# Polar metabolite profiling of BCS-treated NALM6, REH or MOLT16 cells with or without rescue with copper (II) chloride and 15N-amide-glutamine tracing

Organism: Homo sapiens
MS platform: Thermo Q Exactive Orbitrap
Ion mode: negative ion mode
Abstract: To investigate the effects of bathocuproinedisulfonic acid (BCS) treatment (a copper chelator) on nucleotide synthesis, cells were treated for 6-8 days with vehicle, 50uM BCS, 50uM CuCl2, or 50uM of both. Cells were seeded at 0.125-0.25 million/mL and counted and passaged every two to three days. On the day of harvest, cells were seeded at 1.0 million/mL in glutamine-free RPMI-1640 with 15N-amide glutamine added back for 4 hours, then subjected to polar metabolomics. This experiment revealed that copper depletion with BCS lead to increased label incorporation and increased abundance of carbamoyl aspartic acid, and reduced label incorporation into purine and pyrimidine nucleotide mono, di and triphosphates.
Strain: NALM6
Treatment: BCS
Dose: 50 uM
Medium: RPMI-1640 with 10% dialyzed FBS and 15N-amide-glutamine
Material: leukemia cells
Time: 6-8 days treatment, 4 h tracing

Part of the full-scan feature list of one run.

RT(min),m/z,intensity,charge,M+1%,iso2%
6.59,156.014,6.2e5,-,-,-
6.59,245.972,5.3e5,-,-,-
6.59,154.998,2.7e5,-,-,-
6.59,129.057,2.6e5,-,-,-
6.59,261.990,2.2e5,-,-,-
6.62,115.078,4.3e5,-,-,-
6.62,199.171,2.9e5,-,-,-
6.62,88.004,2.4e5,-,-,-
6.64,259.964,1.5e5,-,-,-
6.67,151.982,2.4e6,-,-,-
6.67,394.931,2.2e6,-,-,-
6.67,586.993,2.2e6,1,20,-
6.67,139.991,2.1e6,-,-,-
6.67,394.757,2.0e6,-,-,-
6.67,321.985,2.0e6,-,-,-
6.67,212.985,1.7e6,-,-,-
6.67,391.034,1.5e6,-,-,-
6.67,228.979,1.4e6,-,-,-
6.67,394.923,1.2e6,-,-,-
6.67,398.968,1.2e6,-,-,-
6.67,301.012,1.0e6,-,-,-
6.67,152.986,9.3e5,-,-,-
6.67,395.995,8.3e5,-,-,-
6.67,584.977,7.6e5,-,-,-
6.67,594.979,7.3e5,1,43,-
6.67,379.979,6.6e5,-,-,-
6.67,94.996,6.3e5,-,-,-
6.67,197.978,5.7e5,-,-,-
6.67,153.990,5.2e5,-,-,-
6.67,122.026,4.5e5,-,-,-
6.67,316.040,4.4e5,-,-,-
6.67,593.981,3.6e5,-,-,-
6.67,257.960,3.2e5,-,-,-
6.67,319.003,3.1e5,-,-,-
6.67,258.024,3.0e5,-,-,-
6.67,390.038,2.6e5,-,-,-
6.67,309.994,2.5e5,-,-,-
6.67,363.038,2.5e5,-,-,-
6.67,200.986,1.9e5,-,-,-
6.67,258.012,1.7e5,-,-,-
6.67,246.985,1.6e5,-,-,-
6.67,246.018,1.6e5,-,-,-
6.69,153.994,1.0e6,-,-,-
6.69,813.923,7.6e5,-,-,-
6.69,776.960,7.4e5,-,-,-
6.69,257.874,7.2e5,-,-,-
6.71,395.180,1.3e6,-,-,-
6.71,126.988,6.0e5,-,-,-
6.71,258.095,4.7e5,-,-,-
6.71,214.988,3.5e5,-,-,-
6.71,286.920,3.1e5,-,-,-
6.71,94.996,2.6e5,-,-,-
6.71,372.959,2.6e5,-,-,-
6.71,198.003,2.5e5,-,-,-
6.71,99.020,2.0e5,-,-,-
6.71,260.969,1.9e5,-,-,-
6.71,261.062,1.8e5,-,-,-
6.74,306.967,7.7e5,-,-,-
6.74,307.000,5.8e5,-,-,-
6.74,395.946,5.2e5,-,-,-
6.74,277.996,3.9e5,-,-,-
6.74,306.844,3.3e5,-,-,-
6.74,395.760,2.8e5,-,-,-
6.74,199.992,2.6e5,-,-,-
6.74,472.943,2.2e5,-,-,-
6.74,294.994,2.1e5,-,-,-
6.79,164.990,7.9e5,-,-,-
6.79,102.020,3.1e5,-,-,-
6.79,161.037,1.7e5,-,-,-
6.79,201.022,1.6e5,-,-,-
6.79,235.978,1.5e5,-,-,-
6.81,395.175,1.4e6,-,-,-
6.81,416.948,1.0e6,1,21,-
6.81,278.984,6.3e5,-,-,-
6.81,395.995,6.1e5,-,-,-
6.81,258.090,3.5e5,-,-,-
6.81,307.131,2.5e5,-,-,-
6.81,626.953,2.4e5,-,-,-
6.81,88.004,2.3e5,-,-,-
6.81,244.008,2.2e5,-,-,-
6.81,390.038,2.1e5,-,-,-
6.81,78.906,1.9e5,-,-,-
6.81,257.960,1.5e5,-,-,-
6.81,245.031,1.5e5,-,-,-
6.83,396.940,1.8e5,-,-,-
6.84,812.921,2.1e6,-,-,-
6.84,151.982,1.1e6,-,-,-
6.84,394.750,7.9e5,1,30,-
6.84,814.919,4.0e5,-,-,-
6.84,199.023,3.0e5,-,-,-
6.84,834.902,2.8e5,-,-,-
6.84,795.936,2.6e5,-,-,-
6.84,156.997,2.4e5,-,-,-
6.84,88.107,2.3e5,-,-,-
6.84,828.895,2.3e5,-,-,-
6.84,189.993,2.1e5,-,-,-
6.84,154.982,1.7e5,-,-,-
6.84,396.172,1.7e5,-,-,-
6.86,584.977,7.4e5,-,-,-
6.86,306.962,2.1e5,-,-,-
6.86,246.024,8.4e5,-,-,-
6.86,277.990,7.9e5,-,-,-
6.86,391.034,7.5e5,-,-,-
6.86,157.125,7.1e5,-,-,-
6.86,87.884,6.0e5,-,-,-
6.86,316.040,5.8e5,1,23,-
6.86,153.991,4.6e5,-,-,-
6.86,139.999,4.2e5,-,-,-
6.86,108.005,3.9e5,-,-,-
6.86,84.333,3.6e5,-,-,-
6.86,363.038,2.9e5,-,-,-
6.86,167.990,2.5e5,-,-,-
6.86,153.948,2.4e5,-,-,-
6.86,395.030,2.2e5,-,-,-
6.86,258.976,2.2e5,-,-,-
6.86,277.017,1.8e5,-,-,-
6.86,151.995,1.8e5,-,-,-
6.86,338.958,1.7e5,-,-,-
6.86,228.008,1.6e5,-,-,-
6.89,257.874,1.6e5,-,-,-
6.91,395.763,1.6e5,-,-,-
6.91,217.021,1.7e6,-,-,-
6.91,187.023,7.8e5,-,-,-
6.91,153.993,4.7e5,-,-,-
6.91,394.885,2.9e5,-,-,-
6.91,585.981,2.8e5,-,-,-
6.91,395.052,1.9e5,-,-,-
6.91,306.845,1.7e5,-,-,-
6.94,394.764,4.1e5,-,-,-
6.94,458.904,2.5e5,-,-,-
6.94,86.025,2.0e5,-,-,-
6.94,288.918,1.7e5,-,-,-
6.96,129.094,3.0e5,-,-,-
6.96,91.030,1.8e5,-,-,-
6.99,246.024,6.6e5,1,9,-
6.99,84.333,2.3e5,-,-,-
6.99,234.034,1.8e5,-,-,-
7.01,106.042,1.6e5,-,-,-
7.04,87.045,2.4e5,-,-,-
7.08,99.009,1.3e6,1,6,-
7.08,143.109,7.4e5,-,-,-
7.08,115.042,4.1e5,-,-,-
7.08,101.061,4.1e5,-,-,-
7.08,780.949,3.3e5,-,-,-
7.08,394.763,2.5e5,-,-,-
7.08,199.172,2.4e5,-,-,-
7.08,137.037,2.0e5,-,-,-
7.08,129.057,2.0e5,-,-,-
7.08,119.037,2.0e5,-,-,-
7.11,814.919,1.6e5,-,-,-
7.13,384.975,2.5e5,-,-,-
7.13,217.021,2.1e6,-,-,-
7.13,75.009,1.9e6,-,-,-
7.13,555.021,1.8e6,-,-,-
7.13,355.053,1.7e6,1,13,-
7.13,726.994,1.6e6,1,36,-
7.13,116.073,1.4e6,-,-,-
7.13,246.024,1.2e6,-,-,-
7.13,553.006,1.2e6,1,23,-
7.13,537.010,1.2e6,1,23,-
7.13,316.040,1.2e6,-,-,-
7.13,122.087,1.1e6,-,-,-
7.13,365.036,1.1e6,1,16,-
7.13,584.977,9.5e5,-,-,-
7.13,187.023,8.6e5,-,-,-
7.13,106.997,8.3e5,-,-,-
7.13,337.042,7.5e5,1,15,-
7.13,382.966,7.1e5,1,13,-
7.13,254.016,6.6e5,-,-,-
7.13,391.034,6.2e5,-,-,-
7.13,379.979,6.1e5,-,-,-
7.13,286.920,6.0e5,-,-,-
7.13,383.047,5.8e5,-,-,-
7.13,189.005,5.5e5,-,-,-
7.13,458.904,5.1e5,-,-,-
7.13,270.043,4.8e5,-,-,-
7.13,226.998,4.8e5,-,-,-
7.13,308.991,4.6e5,-,-,-
7.13,378.970,3.8e5,-,-,-
7.13,335.044,3.8e5,-,-,-
7.13,309.985,3.7e5,-,-,-
7.13,319.003,3.3e5,-,-,-
7.13,261.043,3.3e5,-,-,-
7.13,307.048,3.2e5,-,-,-
7.13,261.011,3.2e5,-,-,-
7.13,201.027,3.0e5,-,-,-
7.13,460.900,3.0e5,-,-,-
7.13,288.918,2.8e5,-,-,-
7.13,295.885,2.8e5,-,-,-
7.13,139.007,2.8e5,-,-,-
7.13,425.989,2.7e5,-,-,-
7.13,84.333,2.7e5,-,-,-
7.13,347.026,2.6e5,-,-,-
7.13,72.993,2.5e5,-,-,-
7.13,271.035,2.1e5,-,-,-
7.13,428.933,2.1e5,-,-,-
7.13,394.916,2.0e5,-,-,-
7.13,293.052,1.9e5,-,-,-
7.13,527.026,1.6e5,-,-,-
7.13,593.978,1.6e5,-,-,-
7.13,381.049,1.5e5,-,-,-
7.16,141.019,1.7e5,-,-,-
7.20,245.972,6.4e5,-,-,-
7.20,277.944,5.2e5,-,-,-
7.20,273.977,5.2e5,-,-,-
7.20,625.950,4.8e5,-,-,-
7.20,303.975,4.6e5,-,-,-
7.20,231.990,1.6e5,-,-,-
7.21,555.021,2.3e6,1,19,-
7.21,323.063,2.3e6,1,9,-
7.21,247.027,1.5e6,-,-,-
7.21,728.993,1.1e6,-,-,-
7.21,71.014,8.6e5,-,-,-
7.21,362.042,7.6e5,-,-,-
7.21,382.966,5.2e5,-,-,-
7.21,254.016,4.9e5,-,-,-
7.21,246.031,4.3e5,-,-,-
7.21,291.036,4.2e5,-,-,-
7.21,291.054,3.8e5,-,-,-
7.21,235.047,3.8e5,-,-,-
7.21,287.041,3.8e5,-,-,-
7.21,116.037,3.3e5,-,-,-
7.21,395.169,3.0e5,-,-,-
7.21,246.024,2.6e5,-,-,-
7.21,316.040,2.5e5,-,-,-
7.21,291.009,2.5e5,-,-,-
7.21,245.031,2.3e5,-,-,-
7.21,368.982,1.9e5,-,-,-
7.23,335.063,1.3e6,-,-,-
7.23,333.047,4.6e5,1,36,99
7.23,386.973,3.6e5,-,-,-
7.23,381.032,3.5e5,-,-,-
7.23,378.988,3.4e5,-,-,-
7.23,292.012,2.3e5,-,-,-
7.23,319.049,2.2e5,-,-,-
7.23,558.022,1.9e5,-,-,-
7.23,289.057,1.5e5,-,-,-
7.23,146.047,1.8e6,-,-,-
7.23,87.009,1.3e6,-,-,-
7.23,112.990,1.1e6,-,-,-
7.23,207.052,1.1e6,-,-,-
7.23,117.021,9.3e5,-,-,-
7.23,142.016,8.3e5,-,-,-
7.23,115.005,6.2e5,-,-,-
7.23,133.016,5.3e5,-,-,-
7.23,83.014,4.3e5,-,-,-
7.23,74.025,3.1e5,-,-,-
7.26,304.068,1.3e6,1,14,-
7.26,121.031,1.1e6,-,-,-
7.26,158.024,1.1e6,-,-,-
7.26,557.018,8.7e5,-,-,-
7.26,157.027,7.9e5,-,-,-
7.26,256.047,3.9e5,-,-,-
7.26,307.068,3.7e5,-,-,-
7.26,247.046,3.0e5,-,-,-
7.26,165.042,2.9e5,-,-,-
7.26,126.021,2.6e5,-,-,-
7.26,579.001,2.5e5,-,-,-
7.26,118.016,2.5e5,-,-,-
7.26,136.042,2.4e5,-,-,-
7.26,390.050,2.3e5,-,-,-
7.26,565.004,2.2e5,-,-,-
7.26,381.971,2.0e5,-,-,-
7.26,113.026,1.8e5,-,-,-
7.28,232.974,2.6e6,-,-,-
7.28,109.042,2.5e6,-,-,-
7.28,269.040,2.1e6,1,22,-
7.28,200.019,2.1e6,-,-,-
7.28,233.982,2.0e6,-,-,-
7.28,132.058,2.0e6,-,-,-
7.28,227.006,1.7e6,-,-,-
7.28,83.025,1.6e6,-,-,-
7.28,242.983,1.6e6,-,-,-
7.28,168.985,1.3e6,-,-,-
7.28,175.026,1.3e6,-,-,-
7.28,164.990,1.1e6,-,-,-
7.28,135.032,1.0e6,-,-,-
7.28,200.999,9.7e5,-,-,-
7.28,150.003,8.9e5,-,-,-
7.28,82.041,7.7e5,-,-,-
7.28,185.988,7.2e5,-,-,-
7.28,106.997,6.3e5,-,-,-
7.28,154.964,6.3e5,-,-,-
7.28,177.042,5.8e5,-,-,-
7.28,148.995,5.4e5,-,-,-
7.28,174.042,4.5e5,-,-,-
7.28,319.003,4.4e5,-,-,-
7.28,88.988,4.1e5,-,-,-
7.28,232.007,2.5e5,-,-,-
7.28,245.079,2.4e5,-,-,-
7.28,303.045,2.3e5,-,-,-
7.30,276.988,2.6e6,-,-,-
7.30,260.993,2.4e6,-,-,-
7.30,426.938,2.0e6,-,-,-
7.30,261.981,1.8e6,-,-,-
7.30,625.950,1.5e6,-,-,-
7.30,410.960,1.4e6,-,-,-
7.30,241.021,1.0e6,1,15,3
7.30,395.173,1.0e6,-,-,-
7.30,416.948,7.3e5,-,-,-
7.30,296.476,5.7e5,2,27,-
7.30,349.015,5.3e5,-,-,-
7.30,274.481,4.5e5,-,-,-
7.30,301.012,4.4e5,-,-,-
7.30,408.060,4.1e5,-,-,-
7.30,427.055,3.5e5,-,-,-
7.30,594.981,2.3e5,-,-,-
7.30,422.004,2.0e5,-,-,-
7.30,99.009,2.1e6,-,-,-
7.30,193.009,2.0e6,-,-,-
7.30,161.011,1.9e6,-,-,-
7.30,275.022,1.9e6,-,-,-
7.30,165.998,1.8e6,-,-,-
7.30,140.001,1.4e6,-,-,-
7.30,106.042,1.4e6,-,-,-
7.30,174.014,1.3e6,-,-,-
7.30,409.044,1.1e6,-,-,-
7.30,178.993,1.1e6,-,-,-
7.30,321.986,1.1e6,-,-,-
7.30,288.976,9.4e5,-,-,-
7.30,114.034,9.1e5,-,-,-
7.30,151.982,8.9e5,-,-,-
7.30,394.752,8.9e5,-,-,-
7.30,120.072,8.7e5,-,-,-
7.30,217.036,8.4e5,-,-,-
7.30,98.743,8.1e5,-,-,-
7.30,398.957,7.9e5,-,-,-
7.30,113.037,6.6e5,-,-,-
7.30,275.041,6.4e5,-,-,-
7.30,231.052,6.4e5,-,-,-
7.30,263.041,5.9e5,-,-,-
7.30,154.982,5.6e5,-,-,-
7.30,183.001,5.5e5,-,-,-
7.30,249.062,5.3e5,-,-,-
7.30,166.016,5.2e5,-,-,-
7.30,289.038,5.0e5,-,-,-
7.30,352.016,4.9e5,-,-,-
7.30,587.996,4.9e5,-,-,-
7.30,593.960,4.9e5,-,-,-
7.30,127.005,4.8e5,-,-,-
7.30,369.002,4.7e5,-,-,-
7.30,122.009,4.4e5,-,-,-
7.30,259.047,4.2e5,-,-,-
7.30,108.005,3.9e5,-,-,-
7.30,285.026,3.9e5,-,-,-
7.30,92.026,3.8e5,-,-,-
7.30,234.034,3.4e5,-,-,-
7.30,201.053,3.3e5,-,-,-
7.30,273.073,3.0e5,-,-,-
7.30,366.970,3.0e5,-,-,-
7.32,361.023,9.1e5,-,-,-
7.32,360.026,2.6e5,-,-,-
7.32,423.059,1.8e5,-,-,-
7.33,116.009,5.8e5,-,-,-
7.33,315.017,2.2e5,-,-,-
7.33,353.037,1.7e5,-,-,-
7.35,122.026,2.9e5,-,-,-
7.35,101.061,2.8e5,-,-,-
7.35,139.025,2.4e5,-,-,-
7.38,105.020,9.2e5,-,-,-
7.38,131.000,1.6e5,-,-,-
7.40,405.029,4.5e5,1,15,-
7.40,385.052,3.0e5,-,-,-
7.40,99.009,1.9e6,-,-,-
7.40,157.125,5.1e5,-,-,-
7.40,393.038,4.0e5,1,14,-
7.43,130.089,2.8e5,-,-,-
7.43,171.140,2.6e5,-,-,-
7.43,151.063,2.5e5,-,-,-
7.45,138.021,2.6e6,-,-,-
7.45,85.030,1.2e6,-,-,-
7.45,384.051,1.1e6,-,-,-
7.45,294.994,3.8e5,-,-,-
7.45,73.030,1.8e5,-,-,-
7.45,465.071,1.8e5,-,-,-
7.47,260.993,2.3e6,1,12,7
7.47,380.987,2.0e6,1,15,10
7.47,229.978,1.5e6,1,8,13
7.47,409.044,1.4e6,1,14,-
7.47,275.980,1.4e6,-,-,-
7.47,303.975,1.3e6,-,-,-
7.47,273.977,1.2e6,1,16,-
7.47,593.960,9.9e5,1,18,12
7.47,365.976,9.5e5,-,-,-
7.47,426.955,8.7e5,-,-,-
7.47,321.986,8.5e5,-,-,-
7.47,416.948,8.0e5,-,-,-
7.47,275.022,7.6e5,-,-,-
7.47,395.173,7.3e5,-,-,-
7.47,363.038,7.1e5,-,-,-
7.47,322.981,6.8e5,-,-,-
7.47,261.981,6.6e5,-,-,-
7.47,394.756,6.5e5,-,-,-
7.47,422.005,6.0e5,-,-,-
7.47,408.060,5.3e5,-,-,-
7.47,398.956,4.7e5,-,-,-
7.47,361.024,4.6e5,-,-,-
7.47,412.957,4.5e5,-,-,-
7.47,287.059,4.2e5,-,-,-
7.47,269.040,4.2e5,1,25,-
